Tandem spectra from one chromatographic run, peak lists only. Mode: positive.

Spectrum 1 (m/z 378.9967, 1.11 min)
#m/z (Th);Abund (%)
157.138;38.8
159.071;69.8
161.159;25.2
171.109;30.9
197.128;21.1
253.090;75.8
254.156;26.8
295.175;30.6
335.097;21.1
361.132;100.0

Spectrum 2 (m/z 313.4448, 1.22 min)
#m/z (Th);Abund (%)
109.046;100.0
122.967;54.0
135.050;38.9
215.211;50.6
215.834;33.1
219.178;41.1
221.189;34.7
257.001;59.2
257.167;57.2
284.928;32.3

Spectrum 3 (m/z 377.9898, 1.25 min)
#m/z (Th);Abund (%)
155.001;37.0
157.119;35.2
159.101;62.2
171.053;88.6
197.100;41.3
199.026;33.2
251.121;100.0
252.149;33.5
309.260;32.9
361.163;64.3

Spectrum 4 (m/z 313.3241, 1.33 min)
#m/z (Th);Abund (%)
109.127;100.0
122.971;29.2
135.111;22.4
196.053;24.4
203.027;25.4
225.033;28.9
239.084;31.6
256.888;30.9
294.178;43.8
295.991;26.2

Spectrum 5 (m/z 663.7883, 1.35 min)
#m/z (Th);Abund (%)
443.058;9.1
495.069;8.0
496.292;30.4
551.250;83.8
552.040;10.6
552.361;17.3
553.272;7.1
606.901;7.2
607.285;100.0
608.317;38.6

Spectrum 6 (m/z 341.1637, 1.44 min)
#m/z (Th);Abund (%)
111.043;49.7
121.050;44.8
137.084;46.4
178.990;52.1
203.178;43.2
246.991;42.7
254.159;100.0
265.247;38.7
295.241;47.8
307.116;67.6

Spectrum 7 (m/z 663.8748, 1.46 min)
#m/z (Th);Abund (%)
336.080;6.2
495.264;27.1
496.262;18.1
551.270;70.7
552.271;38.6
553.239;8.6
607.310;100.0
608.247;17.9
608.471;13.3
625.145;8.8

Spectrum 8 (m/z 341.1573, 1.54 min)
#m/z (Th);Abund (%)
109.142;81.5
285.116;39.2
287.004;75.4
296.081;36.7
297.241;37.3
312.055;100.0
321.974;57.2
322.224;40.2
323.022;63.3
327.898;44.1

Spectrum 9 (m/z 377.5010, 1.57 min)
#m/z (Th);Abund (%)
157.075;18.6
159.118;32.3
171.029;38.5
172.130;17.0
197.125;16.5
243.064;40.3
251.183;100.0
252.149;14.4
253.159;24.6
279.160;14.7

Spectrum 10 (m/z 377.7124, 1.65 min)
#m/z (Th);Abund (%)
135.029;16.5
157.097;39.3
159.069;24.9
171.067;52.4
172.039;20.8
197.184;17.0
236.116;16.1
251.094;100.0
253.159;40.5
293.208;40.0

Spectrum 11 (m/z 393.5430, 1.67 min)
#m/z (Th);Abund (%)
213.133;20.7
251.149;77.9
267.145;33.0
268.073;71.5
269.250;61.0
283.182;29.8
293.078;18.3
375.366;23.6
376.269;100.0
377.308;32.1

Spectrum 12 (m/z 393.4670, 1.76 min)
#m/z (Th);Abund (%)
219.085;23.6
251.128;31.4
254.957;23.2
267.127;45.9
268.136;55.1
269.054;23.6
335.161;21.9
375.007;38.2
376.136;100.0
376.341;47.9

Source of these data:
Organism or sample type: Fungi
Instrument: amaZon X
Study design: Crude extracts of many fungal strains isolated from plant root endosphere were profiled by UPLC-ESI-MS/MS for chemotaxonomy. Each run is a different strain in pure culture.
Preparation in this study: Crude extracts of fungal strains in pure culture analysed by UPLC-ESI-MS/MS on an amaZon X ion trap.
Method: UPLC-ESI-MS/MS, amaZon X
Setting: root endosphere isolate
Material: crude extract of pure fungal culture
Project: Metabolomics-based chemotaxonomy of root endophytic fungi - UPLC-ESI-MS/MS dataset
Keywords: Endophytes, Fungi
